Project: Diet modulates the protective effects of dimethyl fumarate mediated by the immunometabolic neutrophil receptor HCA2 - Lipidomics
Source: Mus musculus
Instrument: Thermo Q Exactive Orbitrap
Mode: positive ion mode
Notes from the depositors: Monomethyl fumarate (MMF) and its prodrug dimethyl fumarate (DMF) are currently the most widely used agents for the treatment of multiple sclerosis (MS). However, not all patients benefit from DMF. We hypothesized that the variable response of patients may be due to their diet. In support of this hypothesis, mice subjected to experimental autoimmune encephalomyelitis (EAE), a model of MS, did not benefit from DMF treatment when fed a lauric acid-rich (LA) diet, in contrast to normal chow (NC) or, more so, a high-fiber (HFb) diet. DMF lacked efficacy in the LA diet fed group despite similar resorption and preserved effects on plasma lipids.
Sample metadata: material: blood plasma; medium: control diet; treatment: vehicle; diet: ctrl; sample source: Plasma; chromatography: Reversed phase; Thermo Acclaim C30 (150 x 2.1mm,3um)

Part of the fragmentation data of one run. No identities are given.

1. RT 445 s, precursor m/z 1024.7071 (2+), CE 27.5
VERY STRONG, over 60%: 309.2794 | MEDIUM, 5 to 25%: 225.2907	310.2852	478.7993	503.0989	603.9934	926.8824	2003.3627 | WEAK, up to 5%: 172.5534	603.8834

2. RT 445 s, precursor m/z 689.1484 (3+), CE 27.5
VERY STRONG, over 60%: 184.0742	309.2788 | MEDIUM, 5 to 25%: 223.6893	707.2060	831.4156	959.4333	1125.9271	1169.2837	1603.2510	1760.5938

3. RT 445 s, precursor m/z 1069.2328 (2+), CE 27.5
VERY STRONG, over 60%: 309.2800 | MEDIUM, 5 to 25%: 177.1119	191.3578	221.1352	310.2817	341.0595	358.8810	1169.6348	1283.7482

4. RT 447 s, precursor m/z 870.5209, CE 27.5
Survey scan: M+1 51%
VERY STRONG, over 60%: 619.4719 | STRONG, 25 to 60%: 86.0967	146.9822	743.4658 | MEDIUM, 5 to 25%: 311.2589	597.4859	802.5374 | WEAK, up to 5%: 89.0600	91.9531	309.2794

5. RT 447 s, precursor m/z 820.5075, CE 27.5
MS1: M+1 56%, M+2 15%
VERY STRONG, over 60%: 146.9824	569.4557 | STRONG, 25 to 60%: 86.0967	91.9513	184.0741	547.4725	693.4503	752.5251 | MEDIUM, 5 to 25%: 457.7898	637.4713

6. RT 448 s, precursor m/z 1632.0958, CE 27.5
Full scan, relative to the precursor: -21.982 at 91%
VERY STRONG, over 60%: 619.4753	669.4916	670.4930 | STRONG, 25 to 60%: 146.9816	428.6817	620.4803	743.4683	853.5591	1235.7156 | MEDIUM, 5 to 25%: 425.3544

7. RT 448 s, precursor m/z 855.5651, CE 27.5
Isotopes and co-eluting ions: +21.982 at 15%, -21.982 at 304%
VERY STRONG, over 60%: 184.0739 | MEDIUM, 5 to 25%: 86.0967	91.9478	91.9542	146.9827	185.0772	671.4877	672.4996 | WEAK, up to 5%: 89.0600	702.5019

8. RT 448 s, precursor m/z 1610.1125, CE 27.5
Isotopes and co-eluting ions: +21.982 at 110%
VERY STRONG, over 60%: 184.0740 | MEDIUM, 5 to 25%: 178.9478	185.0768	221.5591	226.2065	496.3917	573.3724	586.0716	1531.8765 | WEAK, up to 5%: 146.9813

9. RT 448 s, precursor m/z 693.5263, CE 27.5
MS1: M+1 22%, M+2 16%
VERY STRONG, over 60%: 693.5297 | MEDIUM, 5 to 25%: 77.0580	91.9508	146.9824	184.0740	195.0925	409.2575 | WEAK, up to 5%: 226.8646

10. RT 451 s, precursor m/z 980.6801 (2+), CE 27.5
VERY STRONG, over 60%: 309.2797 | MEDIUM, 5 to 25%: 178.4694	195.6707	215.3131	247.5642	289.6254	295.3078	310.2817	602.3665 | WEAK, up to 5%: 156.1667

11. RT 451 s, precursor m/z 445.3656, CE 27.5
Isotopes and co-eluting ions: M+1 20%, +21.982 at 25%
VERY STRONG, over 60%: 91.9510	139.0761	445.3685 | STRONG, 25 to 60%: 69.0700	181.0898	419.2625	426.9501	442.0501

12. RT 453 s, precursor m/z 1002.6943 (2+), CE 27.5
VERY STRONG, over 60%: 309.2795 | MEDIUM, 5 to 25%: 177.1122	309.3152	310.2814 | WEAK, up to 5%: 441.2467	486.8443	504.3108

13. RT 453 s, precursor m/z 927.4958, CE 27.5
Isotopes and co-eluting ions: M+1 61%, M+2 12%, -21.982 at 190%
VERY STRONG, over 60%: 286.9911 | STRONG, 25 to 60%: 91.9511 | MEDIUM, 5 to 25%: 89.0601	131.1255	283.0188	309.2787	497.1347	522.5350	692.8668	927.4896

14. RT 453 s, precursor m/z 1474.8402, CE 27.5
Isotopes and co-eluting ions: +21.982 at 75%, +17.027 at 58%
VERY STRONG, over 60%: 186.0767	204.0875	264.2693 | STRONG, 25 to 60%: 217.2472	529.6612	683.2654	832.4867	927.8959

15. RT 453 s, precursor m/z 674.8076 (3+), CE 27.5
VERY STRONG, over 60%: 309.2785 | STRONG, 25 to 60%: 1406.5736	1504.3586 | MEDIUM, 5 to 25%: 150.6714	196.8695	199.5233	224.5944	255.4860	495.7479

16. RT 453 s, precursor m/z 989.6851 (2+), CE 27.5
VERY STRONG, over 60%: 283.2661	309.2806	670.4919 | STRONG, 25 to 60%: 325.6438	454.0058	619.4707	731.8425	753.7275 | MEDIUM, 5 to 25%: 177.1125	251.4829

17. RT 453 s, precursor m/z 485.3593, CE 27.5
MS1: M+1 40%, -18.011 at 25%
VERY STRONG, over 60%: 485.3604 | STRONG, 25 to 60%: 91.9490	91.9537	148.1659	179.1216	247.2695	277.3080	352.3608

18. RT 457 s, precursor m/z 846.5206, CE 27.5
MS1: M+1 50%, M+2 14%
VERY STRONG, over 60%: 146.9822	595.4716 | STRONG, 25 to 60%: 86.0967	719.4642 | MEDIUM, 5 to 25%: 573.4903	778.5370 | WEAK, up to 5%: 91.9522	465.2392

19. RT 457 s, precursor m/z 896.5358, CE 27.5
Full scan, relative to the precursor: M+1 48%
VERY STRONG, over 60%: 645.4872 | STRONG, 25 to 60%: 86.0968	146.9823	769.4807 | MEDIUM, 5 to 25%: 91.9501	337.2761	489.2372	623.5041	828.5494 | WEAK, up to 5%: 89.0598

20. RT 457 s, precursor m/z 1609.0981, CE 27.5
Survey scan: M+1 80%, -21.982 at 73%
VERY STRONG, over 60%: 146.9818	645.4926	669.4887 | STRONG, 25 to 60%: 595.4749	596.4758	619.4706	646.4887	670.4938	743.4684	779.5314

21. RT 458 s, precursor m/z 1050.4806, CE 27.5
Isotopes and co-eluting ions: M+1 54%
VERY STRONG, over 60%: 91.9542	146.9822	595.4695	719.4574	778.5341 | STRONG, 25 to 60%: 89.0597	91.9483	133.0868	573.4957

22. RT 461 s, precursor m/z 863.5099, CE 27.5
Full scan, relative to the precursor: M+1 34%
VERY STRONG, over 60%: 91.9501	146.9823	595.4720 | STRONG, 25 to 60%: 86.0970	719.4622	778.5448 | MEDIUM, 5 to 25%: 84.9798	133.0867	573.4955	696.2982

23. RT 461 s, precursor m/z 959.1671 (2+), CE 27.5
VERY STRONG, over 60%: 309.2796 | MEDIUM, 5 to 25%: 133.0863	310.2821	861.1741	863.9515	1428.7474 | WEAK, up to 5%: 162.0363	164.4057	339.3239

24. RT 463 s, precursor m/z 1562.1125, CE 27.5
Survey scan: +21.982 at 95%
VERY STRONG, over 60%: 184.0740 | MEDIUM, 5 to 25%: 185.0776

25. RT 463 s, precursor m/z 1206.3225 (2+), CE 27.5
VERY STRONG, over 60%: 645.4871 | STRONG, 25 to 60%: 595.4725	646.4910	769.4805	828.5544 | MEDIUM, 5 to 25%: 596.4711	719.4627	770.4808	778.5384	829.5536

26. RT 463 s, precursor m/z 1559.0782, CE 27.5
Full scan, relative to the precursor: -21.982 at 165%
VERY STRONG, over 60%: 146.9817	595.4759	619.4724	645.4891 | STRONG, 25 to 60%: 596.4765	620.4774	678.0128	719.4606	778.5533	975.6808

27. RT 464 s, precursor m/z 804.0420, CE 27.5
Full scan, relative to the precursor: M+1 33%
VERY STRONG, over 60%: 184.0740 | MEDIUM, 5 to 25%: 86.0967	146.9822	620.4769 | WEAK, up to 5%: 91.9503

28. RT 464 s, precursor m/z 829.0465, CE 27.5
VERY STRONG, over 60%: 146.9822	645.4875 | STRONG, 25 to 60%: 86.0967 | MEDIUM, 5 to 25%: 91.9498	337.2748	623.5058	646.4875	769.4774 | WEAK, up to 5%: 67.0548	489.2386

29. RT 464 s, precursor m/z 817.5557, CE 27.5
VERY STRONG, over 60%: 184.0739 | STRONG, 25 to 60%: 91.9491 | MEDIUM, 5 to 25%: 58.0665	252.8233	462.9192	514.1989	592.6785	634.6458	734.7419

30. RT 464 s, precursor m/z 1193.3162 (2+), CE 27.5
VERY STRONG, over 60%: 595.4721	619.4735	645.4879 | STRONG, 25 to 60%: 646.4946	719.4705	743.4692	769.4833	778.5429	802.5432	828.5555

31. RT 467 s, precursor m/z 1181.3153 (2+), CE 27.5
VERY STRONG, over 60%: 595.4691	778.5346 | STRONG, 25 to 60%: 573.4866	596.4778	645.4824	719.4681	769.4833	828.5537 | MEDIUM, 5 to 25%: 619.4711	779.5410

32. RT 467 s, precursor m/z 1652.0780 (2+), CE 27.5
VERY STRONG, over 60%: 595.4739	645.4896	719.4651	769.4849	828.5547 | STRONG, 25 to 60%: 549.5174	596.4622	619.4731	778.5435	1784.6665

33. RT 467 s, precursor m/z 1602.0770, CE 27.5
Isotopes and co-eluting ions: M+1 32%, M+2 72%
VERY STRONG, over 60%: 184.0731	595.4716	1545.2310 | STRONG, 25 to 60%: 111.2917	146.9812	212.1313	299.2870	380.8155	416.0738	719.4716

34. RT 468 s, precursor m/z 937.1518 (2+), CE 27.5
VERY STRONG, over 60%: 309.2796 | MEDIUM, 5 to 25%: 133.0861	310.2843 | WEAK, up to 5%: 216.9492	265.8024	297.2840	431.2574	599.5120	646.6818	700.4758

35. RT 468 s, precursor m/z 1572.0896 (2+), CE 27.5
VERY STRONG, over 60%: 595.4689	645.4859	719.4678	778.5385	803.5322	1090.3607	1476.4399	1897.6731 | STRONG, 25 to 60%: 475.5424	770.4940

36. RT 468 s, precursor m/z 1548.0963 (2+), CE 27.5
VERY STRONG, over 60%: 463.3942	620.8404	682.4813	793.1812	891.5482	1366.1761	2429.1677 | STRONG, 25 to 60%: 233.5844	336.5863	402.8956

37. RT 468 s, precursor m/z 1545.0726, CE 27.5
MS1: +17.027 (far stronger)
VERY STRONG, over 60%: 184.0741 | STRONG, 25 to 60%: 182.9679	205.2539	332.1141	356.7498	416.0164	501.9331	502.8533	614.5513	1217.7180

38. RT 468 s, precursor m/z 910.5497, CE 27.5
VERY STRONG, over 60%: 91.9521 | STRONG, 25 to 60%: 89.0606	133.0865	146.9821	374.9838	645.4854 | MEDIUM, 5 to 25%: 114.9692	367.0879	697.6008

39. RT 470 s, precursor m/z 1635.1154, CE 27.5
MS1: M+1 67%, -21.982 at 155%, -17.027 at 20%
VERY STRONG, over 60%: 645.4910 | STRONG, 25 to 60%: 146.9818	184.0737	646.4979	769.4803 | MEDIUM, 5 to 25%: 619.4692	770.4828	1148.0062	1165.7318	1420.0444

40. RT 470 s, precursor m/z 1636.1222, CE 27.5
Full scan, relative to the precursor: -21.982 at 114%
VERY STRONG, over 60%: 184.0738 | STRONG, 25 to 60%: 146.9818	645.4953	646.4913	829.5568 | MEDIUM, 5 to 25%: 500.9450	595.4741	1190.5918	1430.3011	1463.1821

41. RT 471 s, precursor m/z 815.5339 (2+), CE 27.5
VERY STRONG, over 60%: 184.0741 | STRONG, 25 to 60%: 632.4751 | MEDIUM, 5 to 25%: 146.9822	223.4886	335.7021	376.3707	555.3545	756.4698	1097.4570	1264.6753

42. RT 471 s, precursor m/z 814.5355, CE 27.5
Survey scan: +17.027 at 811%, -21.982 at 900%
VERY STRONG, over 60%: 184.0739	631.4676 | STRONG, 25 to 60%: 86.0967	91.9538	146.9817 | MEDIUM, 5 to 25%: 148.0450	354.8067	400.1729	451.2288	475.5240

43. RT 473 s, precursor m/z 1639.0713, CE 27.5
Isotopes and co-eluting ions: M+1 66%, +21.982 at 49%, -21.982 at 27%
VERY STRONG, over 60%: 184.0740 | MEDIUM, 5 to 25%: 146.9818 | WEAK, up to 5%: 595.4725	596.4712	780.5641	1056.7257	1145.0200	1329.6820	1434.7402

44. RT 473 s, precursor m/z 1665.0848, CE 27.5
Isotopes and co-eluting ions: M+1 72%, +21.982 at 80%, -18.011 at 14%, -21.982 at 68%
VERY STRONG, over 60%: 184.0740 | MEDIUM, 5 to 25%: 146.9826	621.4869	622.4857	623.4966	745.4774	746.4851 | WEAK, up to 5%: 124.9998	600.5110	843.3647

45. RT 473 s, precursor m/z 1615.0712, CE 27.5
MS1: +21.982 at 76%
VERY STRONG, over 60%: 184.0739 | MEDIUM, 5 to 25%: 185.0774 | WEAK, up to 5%: 659.3595	862.3514	887.0219

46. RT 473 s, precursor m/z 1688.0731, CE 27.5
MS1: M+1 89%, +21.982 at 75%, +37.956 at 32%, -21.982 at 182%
VERY STRONG, over 60%: 146.9822	184.0745	645.4856 | STRONG, 25 to 60%: 621.4941	622.4887	623.5021	646.4958	769.4822	770.4862 | MEDIUM, 5 to 25%: 746.4918

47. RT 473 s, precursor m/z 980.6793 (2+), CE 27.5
VERY STRONG, over 60%: 309.2798 | MEDIUM, 5 to 25%: 177.1127	258.7185	310.2811	457.0027	693.9203	737.1287	1018.1509	1667.1592 | WEAK, up to 5%: 138.4949

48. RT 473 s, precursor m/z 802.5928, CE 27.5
VERY STRONG, over 60%: 146.9823	619.4717 | STRONG, 25 to 60%: 86.0967 | MEDIUM, 5 to 25%: 184.0739	313.2742	487.2269	597.4907	743.4634 | WEAK, up to 5%: 91.9516	95.0859

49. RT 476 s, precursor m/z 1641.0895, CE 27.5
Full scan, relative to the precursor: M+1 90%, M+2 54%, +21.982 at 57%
VERY STRONG, over 60%: 184.0739 | WEAK, up to 5%: 125.0001	782.5730

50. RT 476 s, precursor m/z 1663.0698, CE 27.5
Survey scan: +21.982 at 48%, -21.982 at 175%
VERY STRONG, over 60%: 621.4880 | STRONG, 25 to 60%: 146.9822	745.4790	804.5529 | MEDIUM, 5 to 25%: 184.0736	599.5045	619.4706	1097.7961	1099.8038	1338.7814

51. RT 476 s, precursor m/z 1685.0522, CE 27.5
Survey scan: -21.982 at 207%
VERY STRONG, over 60%: 621.4889 | STRONG, 25 to 60%: 146.9822	745.4840	804.5592 | MEDIUM, 5 to 25%: 184.0730	202.2854	258.4453	599.5081	687.1930	1056.0055

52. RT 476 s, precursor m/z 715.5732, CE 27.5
VERY STRONG, over 60%: 184.0740 | MEDIUM, 5 to 25%: 91.9530	574.4952 | WEAK, up to 5%: 86.0970

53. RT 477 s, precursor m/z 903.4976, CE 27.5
VERY STRONG, over 60%: 286.9911 | MEDIUM, 5 to 25%: 89.0600	91.9484	91.9551	903.5023 | WEAK, up to 5%: 305.0012	309.2802	509.0927	543.8909

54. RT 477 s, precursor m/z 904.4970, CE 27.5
VERY STRONG, over 60%: 286.9911 | STRONG, 25 to 60%: 91.9493 | MEDIUM, 5 to 25%: 89.0600	91.9554	188.2366	287.9946	337.7863	486.4651	867.1053	904.4888

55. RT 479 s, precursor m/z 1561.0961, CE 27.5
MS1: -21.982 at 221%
VERY STRONG, over 60%: 146.9823	595.4714	621.4874 | STRONG, 25 to 60%: 184.0737	596.4772	622.4943	719.4627	745.4826	746.4836	778.5414

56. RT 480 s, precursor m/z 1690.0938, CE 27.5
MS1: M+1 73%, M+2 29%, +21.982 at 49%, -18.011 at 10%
VERY STRONG, over 60%: 621.4889 | STRONG, 25 to 60%: 146.9822	622.4922	745.4818	804.5583 | MEDIUM, 5 to 25%: 184.0740	599.5085	746.4865	805.5626	1121.6022

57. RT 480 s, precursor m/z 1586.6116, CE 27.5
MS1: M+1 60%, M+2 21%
VERY STRONG, over 60%: 621.4871 | STRONG, 25 to 60%: 146.9822	745.4804	804.5534 | MEDIUM, 5 to 25%: 184.0738	198.0895	465.2383	599.5054	622.4913	805.5588

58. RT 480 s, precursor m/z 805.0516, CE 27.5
VERY STRONG, over 60%: 146.9823 | STRONG, 25 to 60%: 86.0967	621.4874 | MEDIUM, 5 to 25%: 91.9519	184.0738	599.5056	622.4946	745.4783 | WEAK, up to 5%: 81.0705	95.0860

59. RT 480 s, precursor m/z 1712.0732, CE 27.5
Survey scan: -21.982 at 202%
VERY STRONG, over 60%: 621.4863 | STRONG, 25 to 60%: 146.9823	599.5060	622.4938	745.4799	804.5581 | MEDIUM, 5 to 25%: 507.8248	600.5094	746.4896	1601.4761

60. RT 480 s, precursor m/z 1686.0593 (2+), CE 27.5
VERY STRONG, over 60%: 621.4870	745.4774 | STRONG, 25 to 60%: 622.4937	719.4706	746.4792	804.5545 | MEDIUM, 5 to 25%: 778.5364	1300.0062	1649.9032	1823.7704

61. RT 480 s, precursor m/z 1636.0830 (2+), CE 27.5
VERY STRONG, over 60%: 621.4846	745.4834	804.5503 | STRONG, 25 to 60%: 595.4728 | MEDIUM, 5 to 25%: 465.1136	622.4859	746.4847	1219.3478	1308.5873	1322.4009

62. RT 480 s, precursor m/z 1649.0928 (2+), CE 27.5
VERY STRONG, over 60%: 621.4873	804.5566 | STRONG, 25 to 60%: 622.4944	745.4838 | MEDIUM, 5 to 25%: 599.5075	623.5071	746.4943	746.6599	805.5569	1548.1342

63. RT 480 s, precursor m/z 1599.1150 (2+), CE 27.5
VERY STRONG, over 60%: 621.4907	745.4832	804.5595 | STRONG, 25 to 60%: 622.4919	623.5052	645.4882	805.5546	1762.6327	2714.5071	3009.3293

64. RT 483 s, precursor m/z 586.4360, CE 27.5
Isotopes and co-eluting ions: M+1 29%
VERY STRONG, over 60%: 474.3147 | STRONG, 25 to 60%: 530.3777 | MEDIUM, 5 to 25%: 418.2511 | WEAK, up to 5%: 91.9483	91.9544

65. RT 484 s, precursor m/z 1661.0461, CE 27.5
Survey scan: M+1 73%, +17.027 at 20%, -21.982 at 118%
VERY STRONG, over 60%: 621.4860 | STRONG, 25 to 60%: 146.9817	745.4855	804.5491 | MEDIUM, 5 to 25%: 568.1992	599.5041	619.4686	680.3135	897.5035	1426.7070

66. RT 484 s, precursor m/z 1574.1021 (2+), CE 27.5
VERY STRONG, over 60%: 621.4886	804.5552 | STRONG, 25 to 60%: 607.4643	622.4930	745.4843	746.4838	805.5602	1937.7191	2977.8848 | MEDIUM, 5 to 25%: 2119.2524

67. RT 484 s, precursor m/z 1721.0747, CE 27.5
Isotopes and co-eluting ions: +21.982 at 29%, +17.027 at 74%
VERY STRONG, over 60%: 575.5054	621.4889	760.6141	907.4706	1295.5801	1428.0344 | STRONG, 25 to 60%: 146.9820	595.4852	835.3601	969.7852

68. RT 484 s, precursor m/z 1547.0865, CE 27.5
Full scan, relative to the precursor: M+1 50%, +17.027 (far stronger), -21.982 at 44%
VERY STRONG, over 60%: 184.0741 | MEDIUM, 5 to 25%: 146.9812	200.8934	257.9954	266.3300	323.0257	349.1843	373.8611	450.9346	681.1708

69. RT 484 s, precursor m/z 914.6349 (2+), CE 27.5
VERY STRONG, over 60%: 309.2795 | MEDIUM, 5 to 25%: 133.0859	146.9818	595.4762	621.4882	719.4683	778.5417	804.5589	1744.5797 | WEAK, up to 5%: 431.6642

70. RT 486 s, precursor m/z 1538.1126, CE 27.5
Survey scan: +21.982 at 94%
VERY STRONG, over 60%: 184.0739 | WEAK, up to 5%: 125.0004

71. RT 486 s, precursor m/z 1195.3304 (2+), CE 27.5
VERY STRONG, over 60%: 621.4877 | STRONG, 25 to 60%: 622.4879	745.4804	804.5509 | MEDIUM, 5 to 25%: 599.5051	746.4863	805.5547	1176.4867	1658.9078	1679.5626

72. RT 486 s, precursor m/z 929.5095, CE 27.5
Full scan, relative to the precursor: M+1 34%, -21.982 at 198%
VERY STRONG, over 60%: 286.9907 | MEDIUM, 5 to 25%: 89.0600	91.9530	309.2785	882.1014	929.5129 | WEAK, up to 5%: 91.9478	142.8537	304.9992	425.3730

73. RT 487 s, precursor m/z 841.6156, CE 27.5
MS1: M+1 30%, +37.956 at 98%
VERY STRONG, over 60%: 91.9508	184.0737 | STRONG, 25 to 60%: 658.4817 | MEDIUM, 5 to 25%: 89.0598	133.0864	229.0560	250.1464	391.7612	669.7502	827.5491

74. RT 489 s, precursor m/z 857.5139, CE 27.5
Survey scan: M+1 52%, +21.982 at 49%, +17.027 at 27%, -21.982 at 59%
VERY STRONG, over 60%: 184.0739	283.0197 | MEDIUM, 5 to 25%: 91.9511	185.0773	575.5045 | WEAK, up to 5%: 81.0704	86.0965	89.0601	265.0083	597.4832

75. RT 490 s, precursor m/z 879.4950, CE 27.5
VERY STRONG, over 60%: 286.9911 | MEDIUM, 5 to 25%: 91.9502	133.0866	146.9829	305.0016	309.2810	461.2049	499.0764	696.5060	879.4973

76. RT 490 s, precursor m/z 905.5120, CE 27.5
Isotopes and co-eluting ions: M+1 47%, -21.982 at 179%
VERY STRONG, over 60%: 286.9909 | MEDIUM, 5 to 25%: 89.0602	91.9496	305.0026	905.5154 | WEAK, up to 5%: 133.0861	268.9797	330.1992	461.2055	655.5496

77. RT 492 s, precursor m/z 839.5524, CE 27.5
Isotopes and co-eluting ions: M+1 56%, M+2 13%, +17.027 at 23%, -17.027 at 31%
VERY STRONG, over 60%: 91.9501 | STRONG, 25 to 60%: 146.9831	230.2439	295.1833	373.8253	389.2035	656.5031	753.2782	780.4926 | MEDIUM, 5 to 25%: 133.0851

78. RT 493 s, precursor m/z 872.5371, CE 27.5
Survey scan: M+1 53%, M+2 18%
VERY STRONG, over 60%: 146.9822	621.4873 | STRONG, 25 to 60%: 86.0968	745.4797	804.5558 | MEDIUM, 5 to 25%: 91.9522	599.5051	621.3872 | WEAK, up to 5%: 89.0600	465.2358

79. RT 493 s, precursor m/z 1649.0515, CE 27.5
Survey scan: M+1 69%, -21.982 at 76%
VERY STRONG, over 60%: 146.9814	621.4860 | STRONG, 25 to 60%: 622.4916 | MEDIUM, 5 to 25%: 115.9841	146.9920	149.1898	225.6036	238.7063	296.8166	314.0235

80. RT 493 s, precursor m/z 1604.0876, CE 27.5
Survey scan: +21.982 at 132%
VERY STRONG, over 60%: 184.0737 | MEDIUM, 5 to 25%: 181.7469	220.2395	269.5289	285.2495	307.4418	468.3426	1488.9288 | WEAK, up to 5%: 138.0206	146.9810

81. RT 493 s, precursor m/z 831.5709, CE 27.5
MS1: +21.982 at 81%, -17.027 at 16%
VERY STRONG, over 60%: 184.0739 | MEDIUM, 5 to 25%: 86.0967	91.9501	146.9822	185.0775 | WEAK, up to 5%: 648.4938

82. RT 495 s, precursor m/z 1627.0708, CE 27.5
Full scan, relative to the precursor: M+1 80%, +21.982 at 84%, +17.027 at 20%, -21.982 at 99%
VERY STRONG, over 60%: 146.9819	621.4880 | STRONG, 25 to 60%: 184.0735	418.3218	544.1074	564.2791	595.4691	640.5178	1046.8322	1535.9412

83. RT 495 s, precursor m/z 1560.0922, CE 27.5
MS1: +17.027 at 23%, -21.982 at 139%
VERY STRONG, over 60%: 595.4715	621.4949 | STRONG, 25 to 60%: 146.9828	184.0735	478.6295	529.7922	554.9613	745.4777	800.2247	980.4720

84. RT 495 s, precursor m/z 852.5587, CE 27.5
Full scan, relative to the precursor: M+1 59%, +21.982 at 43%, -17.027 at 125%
VERY STRONG, over 60%: 91.9540	146.9827	184.0745	784.4853 | STRONG, 25 to 60%: 74.0852	86.0969	89.0603	91.9480	371.4090

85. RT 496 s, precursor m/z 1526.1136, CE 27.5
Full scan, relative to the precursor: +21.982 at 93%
VERY STRONG, over 60%: 184.0739 | MEDIUM, 5 to 25%: 191.0154	746.5806	804.1173	863.8886	988.4122	1457.7858 | WEAK, up to 5%: 118.5069	305.8715	330.8888

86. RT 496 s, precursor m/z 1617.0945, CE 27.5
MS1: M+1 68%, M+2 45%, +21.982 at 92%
VERY STRONG, over 60%: 184.0735 | MEDIUM, 5 to 25%: 217.1781	340.3718	396.0198	649.1354	766.5472	891.4038	950.6215	1150.1141	1201.0966

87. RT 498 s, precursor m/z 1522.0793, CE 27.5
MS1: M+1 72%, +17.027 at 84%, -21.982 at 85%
VERY STRONG, over 60%: 184.0733 | STRONG, 25 to 60%: 146.9823	583.4699	595.4708	766.5372 | MEDIUM, 5 to 25%: 365.2270	644.0268	721.7310	1280.2279	1366.3380

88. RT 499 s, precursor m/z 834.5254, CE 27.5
VERY STRONG, over 60%: 184.0739 | MEDIUM, 5 to 25%: 86.0967	146.9823	185.0775	583.4715 | WEAK, up to 5%: 91.9499	186.0787	561.4902	707.4596

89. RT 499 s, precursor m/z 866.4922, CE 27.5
VERY STRONG, over 60%: 184.0738 | STRONG, 25 to 60%: 91.9511	113.8682	866.4828 | MEDIUM, 5 to 25%: 94.0596	105.0756	197.1474	320.8806	323.7776

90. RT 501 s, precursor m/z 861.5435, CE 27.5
VERY STRONG, over 60%: 91.9524 | STRONG, 25 to 60%: 89.0599	225.9104	552.2993 | MEDIUM, 5 to 25%: 77.9490	112.9999	116.1064

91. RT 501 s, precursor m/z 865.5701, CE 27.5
VERY STRONG, over 60%: 91.9485	91.9546	184.0736 | STRONG, 25 to 60%: 89.0601	91.0048	113.0523	217.8708	309.2794

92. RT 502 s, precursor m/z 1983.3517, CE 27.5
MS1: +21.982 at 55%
VERY STRONG, over 60%: 184.0739 | MEDIUM, 5 to 25%: 508.0071 | WEAK, up to 5%: 478.3320	550.3298	645.4918

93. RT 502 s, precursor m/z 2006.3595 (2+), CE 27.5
VERY STRONG, over 60%: 645.4877	769.4795	828.5538 | MEDIUM, 5 to 25%: 583.4733	623.5069	646.4926	770.4861	829.5585	2064.2466	3589.4092

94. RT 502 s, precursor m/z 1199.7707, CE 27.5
VERY STRONG, over 60%: 91.9540	1199.7540 | STRONG, 25 to 60%: 91.9476	743.8735 | MEDIUM, 5 to 25%: 93.9222	486.1122	500.1356	548.9208

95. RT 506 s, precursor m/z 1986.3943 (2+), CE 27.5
VERY STRONG, over 60%: 645.4871	769.4802	828.5537 | STRONG, 25 to 60%: 542.4921	666.4854 | MEDIUM, 5 to 25%: 623.5016	646.4905	725.5582	770.4841	829.5557

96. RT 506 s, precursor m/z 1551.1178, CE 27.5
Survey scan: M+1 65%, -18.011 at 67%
VERY STRONG, over 60%: 184.0739 | MEDIUM, 5 to 25%: 185.0768

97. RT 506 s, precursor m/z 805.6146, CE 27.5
VERY STRONG, over 60%: 184.0739 | MEDIUM, 5 to 25%: 91.9543 | WEAK, up to 5%: 86.0967	91.9478

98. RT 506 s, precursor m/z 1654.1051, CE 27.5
VERY STRONG, over 60%: 184.0737 | MEDIUM, 5 to 25%: 197.9117	256.0604	503.9418	523.7288	536.8822	599.4754	802.8253	884.2690	1244.8760

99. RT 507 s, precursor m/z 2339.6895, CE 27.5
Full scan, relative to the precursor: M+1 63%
VERY STRONG, over 60%: 542.4935	645.4873	646.4896	666.4849 | STRONG, 25 to 60%: 184.0737	543.4985	725.5536	769.4783	770.4827	828.5511

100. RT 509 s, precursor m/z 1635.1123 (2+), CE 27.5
VERY STRONG, over 60%: 645.4876 | STRONG, 25 to 60%: 646.4905	769.4806	770.4837	828.5537	829.5573 | MEDIUM, 5 to 25%: 623.5056 | WEAK, up to 5%: 624.5082

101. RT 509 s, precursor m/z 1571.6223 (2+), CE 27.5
VERY STRONG, over 60%: 645.4880	828.5513 | STRONG, 25 to 60%: 542.4898	666.4825	725.5591	769.4804	806.5761 | MEDIUM, 5 to 25%: 646.4910	770.4905	829.5614

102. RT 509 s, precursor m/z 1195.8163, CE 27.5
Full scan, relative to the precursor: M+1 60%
VERY STRONG, over 60%: 219.1751	563.2333	564.2316 | STRONG, 25 to 60%: 91.9502	619.2900	620.2930	675.3505	676.3590	731.4227	732.4162

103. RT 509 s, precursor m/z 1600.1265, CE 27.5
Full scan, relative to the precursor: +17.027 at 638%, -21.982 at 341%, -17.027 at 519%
VERY STRONG, over 60%: 184.0739 | STRONG, 25 to 60%: 645.4901 | MEDIUM, 5 to 25%: 146.9818	460.2605	493.1296	666.4914	725.5739	766.1760	1329.5662	1549.0009

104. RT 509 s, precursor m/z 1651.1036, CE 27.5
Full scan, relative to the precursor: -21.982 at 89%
VERY STRONG, over 60%: 184.0738 | STRONG, 25 to 60%: 645.4888 | MEDIUM, 5 to 25%: 146.9816	162.9557	185.0773	189.3797	338.2588	646.4909	671.5064	1476.5955

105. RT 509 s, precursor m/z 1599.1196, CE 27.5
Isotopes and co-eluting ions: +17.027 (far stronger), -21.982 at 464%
VERY STRONG, over 60%: 184.0740 | STRONG, 25 to 60%: 645.4921	646.4950 | MEDIUM, 5 to 25%: 146.9817	451.2827	542.4924	769.4813	778.5244	1095.6716	1165.0973

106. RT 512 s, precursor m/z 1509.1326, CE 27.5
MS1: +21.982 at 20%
VERY STRONG, over 60%: 184.0739 | WEAK, up to 5%: 125.0003

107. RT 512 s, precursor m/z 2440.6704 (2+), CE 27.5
VERY STRONG, over 60%: 645.4885	769.4808	828.5522 | MEDIUM, 5 to 25%: 623.5095	646.4899	770.4863	829.5591	2055.3171 | WEAK, up to 5%: 404.2319	490.8106

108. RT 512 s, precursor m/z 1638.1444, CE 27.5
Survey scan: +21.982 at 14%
VERY STRONG, over 60%: 184.0740 | MEDIUM, 5 to 25%: 185.0774 | WEAK, up to 5%: 125.0003

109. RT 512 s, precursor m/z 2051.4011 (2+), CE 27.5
VERY STRONG, over 60%: 645.4878	769.4802	828.5544 | STRONG, 25 to 60%: 646.4911	770.4852	829.5577 | MEDIUM, 5 to 25%: 623.5063	671.5030	795.4982	854.5690

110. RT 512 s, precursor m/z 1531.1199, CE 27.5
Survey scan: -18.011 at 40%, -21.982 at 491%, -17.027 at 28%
VERY STRONG, over 60%: 542.4935	666.4861 | STRONG, 25 to 60%: 146.9825	543.4958	645.4877	646.4932	667.4888 | MEDIUM, 5 to 25%: 725.5616	769.4799	770.4794

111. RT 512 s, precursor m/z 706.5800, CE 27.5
VERY STRONG, over 60%: 184.0741 | WEAK, up to 5%: 86.0966	185.0775	186.0783

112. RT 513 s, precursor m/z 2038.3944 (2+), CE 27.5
VERY STRONG, over 60%: 645.4875	769.4797	828.5543 | STRONG, 25 to 60%: 646.4900	829.5612 | MEDIUM, 5 to 25%: 623.5068	770.4837	830.5656 | WEAK, up to 5%: 647.5015	795.4962

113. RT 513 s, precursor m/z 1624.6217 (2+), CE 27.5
VERY STRONG, over 60%: 645.4888 | STRONG, 25 to 60%: 646.4933	769.4811	770.4872	806.5704	828.5570	829.5632 | MEDIUM, 5 to 25%: 478.3326	647.4965	671.5079

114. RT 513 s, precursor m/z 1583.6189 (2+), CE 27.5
VERY STRONG, over 60%: 645.4874	769.4800 | STRONG, 25 to 60%: 542.4937	646.4930	666.4846	725.5600	770.4838	828.5513	829.5642 | MEDIUM, 5 to 25%: 667.4919

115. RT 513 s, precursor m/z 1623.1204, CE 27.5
VERY STRONG, over 60%: 184.0738	645.4844 | MEDIUM, 5 to 25%: 146.9814	198.0895	508.0695	623.5136	646.4941	769.4813	828.5580	1310.5049

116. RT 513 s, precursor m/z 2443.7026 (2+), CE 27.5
VERY STRONG, over 60%: 645.4868	646.4914	769.4820	828.5513 | STRONG, 25 to 60%: 671.5056	770.4918	829.5596	830.5612 | MEDIUM, 5 to 25%: 854.5715	1635.1296

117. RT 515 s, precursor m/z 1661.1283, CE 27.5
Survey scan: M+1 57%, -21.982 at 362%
VERY STRONG, over 60%: 645.4874	671.5031 | STRONG, 25 to 60%: 146.9822	646.4904	672.5068	769.4807	795.4944 | MEDIUM, 5 to 25%: 770.4819	828.5535	854.5677

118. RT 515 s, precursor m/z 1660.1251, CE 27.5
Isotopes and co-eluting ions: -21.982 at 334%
VERY STRONG, over 60%: 645.4875	671.5031 | STRONG, 25 to 60%: 146.9823	769.4802	795.4960 | MEDIUM, 5 to 25%: 198.0895	623.5046	649.5218	828.5536	854.5701
